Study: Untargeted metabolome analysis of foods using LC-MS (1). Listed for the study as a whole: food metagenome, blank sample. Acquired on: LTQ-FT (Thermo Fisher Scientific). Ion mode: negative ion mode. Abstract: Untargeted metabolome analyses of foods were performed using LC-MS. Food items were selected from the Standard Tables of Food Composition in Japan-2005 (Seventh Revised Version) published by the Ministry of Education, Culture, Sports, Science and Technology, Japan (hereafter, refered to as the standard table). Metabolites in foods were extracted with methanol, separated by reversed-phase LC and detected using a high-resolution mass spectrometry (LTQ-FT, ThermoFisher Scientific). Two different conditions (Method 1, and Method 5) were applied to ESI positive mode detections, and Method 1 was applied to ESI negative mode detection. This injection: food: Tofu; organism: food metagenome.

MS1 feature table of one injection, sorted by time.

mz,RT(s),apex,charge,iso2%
595.204,2737,1.7e4,1,-
1167.549,2739,5.4e4,1,19
1261.427,2739,3.3e4,1,26
419.135,2739,2.2e4,-,-
690.564,2739,1.6e4,-,-
1331.579,2741,8.6e4,1,29
637.142,2741,2.8e4,1,-
415.198,2741,1.7e4,1,-
1114.506,2741,1.5e4,1,-
701.260,2744,8.2e4,1,28
579.209,2744,4.8e4,1,-
579.173,2744,4.3e4,1,-
625.215,2744,4.2e4,1,-
728.279,2744,1.6e4,1,-
1268.103,2746,1.0e5,2,-
966.443,2746,4.5e4,2,-
991.406,2746,3.0e4,1,-
651.284,2746,2.4e4,2,-
884.352,2746,1.8e4,2,-
674.286,2748,3.8e4,2,-
663.268,2750,9.5e4,1,-
607.204,2752,7.5e4,1,-
269.046,2752,6.7e4,-,-
563.214,2752,3.3e4,1,-
849.350,2754,4.5e4,2,-
872.352,2754,4.3e4,2,-
611.126,2754,1.8e4,-,-
1065.403,2755,2.8e4,2,-
593.938,2755,2.2e4,1,28
591.941,2755,2.2e4,-,-
1098.395,2755,2.1e4,-,-
997.300,2757,4.5e4,1,17
1039.312,2757,3.9e4,1,-
933.210,2759,7.1e4,1,16
963.222,2759,3.7e4,1,-
613.843,2759,2.3e4,-,-
521.131,2761,4.5e4,1,-
477.092,2761,3.0e4,1,-
311.056,2761,1.6e4,-,-
494.095,2763,9.8e4,1,-
1063.350,2763,9.0e4,1,19
613.854,2763,5.1e4,-,-
789.237,2763,4.1e4,-,-
909.164,2763,3.8e4,1,-
1381.120,2763,2.6e4,-,-
477.120,2763,2.3e4,1,-
424.977,2763,1.9e4,-,-
1104.908,2763,1.7e4,-,-
1161.280,2763,1.7e4,2,-
431.108,2763,1.7e4,-,-
920.758,2763,1.6e4,-,-
431.085,2763,1.6e4,-,-
909.178,2765,7.4e4,1,25
690.586,2765,5.2e4,-,-
614.744,2765,4.4e4,-,-
748.650,2765,3.4e4,-,-
552.469,2765,3.4e4,-,-
1124.128,2765,3.3e4,-,-
1120.628,2765,3.2e4,-,-
670.156,2765,2.9e4,2,-
1127.650,2765,2.9e4,-,-
424.980,2765,2.7e4,-,-
268.038,2765,2.7e4,-,-
864.185,2765,2.6e4,-,-
675.755,2765,2.4e4,-,-
481.137,2765,2.3e4,-,-
847.074,2765,2.2e4,-,-
839.173,2765,2.1e4,-,-
181.847,2765,2.1e4,-,-
613.696,2765,2.1e4,-,-
909.149,2765,2.0e4,1,-
518.841,2765,1.9e4,-,-
674.489,2765,1.8e4,-,-
482.104,2765,1.8e4,-,-
671.970,2765,1.7e4,-,-
1295.761,2765,1.7e4,-,-
615.796,2765,1.7e4,-,-
909.268,2765,1.6e4,1,-
843.105,2768,5.4e4,-,-
964.836,2768,5.0e4,-,-
962.256,2768,4.8e4,-,-
613.825,2768,4.6e4,-,-
750.211,2768,4.5e4,-,-
562.955,2768,4.2e4,-,-
967.430,2768,3.9e4,-,-
1097.248,2768,3.9e4,2,-
517.721,2768,3.8e4,-,-
612.651,2768,3.8e4,-,-
959.690,2768,3.8e4,-,-
519.215,2768,3.6e4,1,-
562.076,2768,3.5e4,-,-
560.326,2768,3.3e4,-,-
747.096,2768,3.3e4,-,-
552.443,2768,3.2e4,-,-
677.026,2768,3.1e4,-,-
516.977,2768,3.0e4,-,-
561.200,2768,2.9e4,-,-
563.837,2768,2.8e4,-,-
1318.319,2768,2.8e4,2,-
647.152,2768,2.7e4,-,-
926.201,2768,2.6e4,1,-
673.227,2768,2.6e4,-,-
1122.375,2768,2.6e4,-,-
610.572,2768,2.4e4,-,-
1125.886,2768,2.2e4,-,-
846.078,2768,2.2e4,-,-
394.604,2768,2.2e4,-,-
424.959,2768,2.2e4,-,-
1079.721,2768,2.1e4,2,-
518.467,2768,2.0e4,-,-
966.131,2768,1.9e4,-,-
483.724,2768,1.8e4,-,-
460.370,2768,1.8e4,-,-
909.712,2768,1.8e4,-,-
560.763,2768,1.7e4,-,-
480.495,2768,1.6e4,-,-
840.152,2768,1.6e4,-,-
1341.322,2768,1.6e4,1,-
483.075,2768,1.6e4,-,-
690.561,2770,5.1e4,-,-
613.835,2770,4.7e4,-,-
1097.392,2770,4.1e4,-,-
551.105,2770,4.1e4,-,-
789.215,2770,4.0e4,-,-
552.452,2770,3.0e4,-,-
424.965,2770,2.6e4,-,-
431.089,2770,2.5e4,1,-
460.380,2770,1.8e4,-,-
920.736,2770,1.7e4,-,-
502.233,2770,1.7e4,-,-
983.212,2770,1.6e4,-,-
1041.792,2770,1.5e4,2,-
513.235,2773,3.4e4,-,-
381.192,2775,8.6e4,1,-
583.261,2775,7.9e4,1,-
289.083,2775,2.5e4,-,-
939.221,2775,2.0e4,-,-
559.240,2775,2.0e4,-,-
461.110,2775,1.8e4,-,-
461.240,2775,1.5e4,-,-
879.360,2776,2.2e4,2,-
856.859,2776,1.7e4,-,-
1069.250,2778,4.1e4,1,23
619.238,2778,1.9e4,-,-
663.305,2780,8.3e4,2,-
640.303,2780,3.0e4,2,-
1326.553,2780,2.6e4,1,-
1326.886,2780,2.5e4,1,-
1326.220,2780,2.4e4,1,-
709.199,2780,2.3e4,1,-
686.810,2780,1.9e4,2,-
245.093,2782,3.2e4,1,-
864.354,2782,3.0e4,2,-
841.351,2782,2.2e4,2,-
625.297,2784,6.5e4,2,-
1251.607,2786,3.2e4,1,23
560.310,2786,2.0e4,1,-
641.292,2789,7.2e4,2,-
951.222,2789,2.3e4,-,-
475.125,2791,3.7e4,1,-
393.119,2791,1.9e4,1,-
669.277,2791,1.7e4,1,-
902.305,2793,1.7e4,1,-
708.303,2796,7.2e4,2,-
662.298,2796,6.1e4,2,-
1135.559,2796,1.6e4,1,18
489.235,2798,2.1e4,1,-
531.245,2803,3.5e4,1,-
1048.415,2803,3.1e4,1,13
367.067,2806,2.1e4,1,-
473.203,2806,1.6e4,1,-
833.253,2808,4.3e4,1,7
1265.624,2810,4.0e4,1,23
1203.274,2810,1.7e4,1,23
651.121,2813,1.0e5,1,-
683.303,2815,9.7e4,2,-
661.308,2815,6.1e4,2,-
706.307,2815,6.0e4,2,-
577.121,2815,5.6e4,1,-
648.802,2815,2.4e4,-,-
599.236,2815,2.4e4,1,-
403.104,2815,1.7e4,1,-
1069.251,2815,1.6e4,1,-
677.303,2818,5.4e4,2,-
700.307,2818,4.4e4,2,-
1275.295,2818,4.3e4,1,20
1173.263,2818,2.7e4,1,21
1367.618,2818,1.9e4,1,38
653.136,2818,1.9e4,1,-
1309.612,2818,1.6e4,1,25
439.089,2818,1.5e4,-,-
654.300,2820,2.8e4,2,-
493.099,2820,1.8e4,1,-
1306.552,2822,7.6e4,-,-
1305.217,2822,4.7e4,-,-
1320.551,2822,4.2e4,3,-
699.297,2822,1.6e4,2,-
1317.877,2825,1.7e4,1,19
501.104,2825,1.7e4,1,-
457.114,2827,3.2e4,1,-
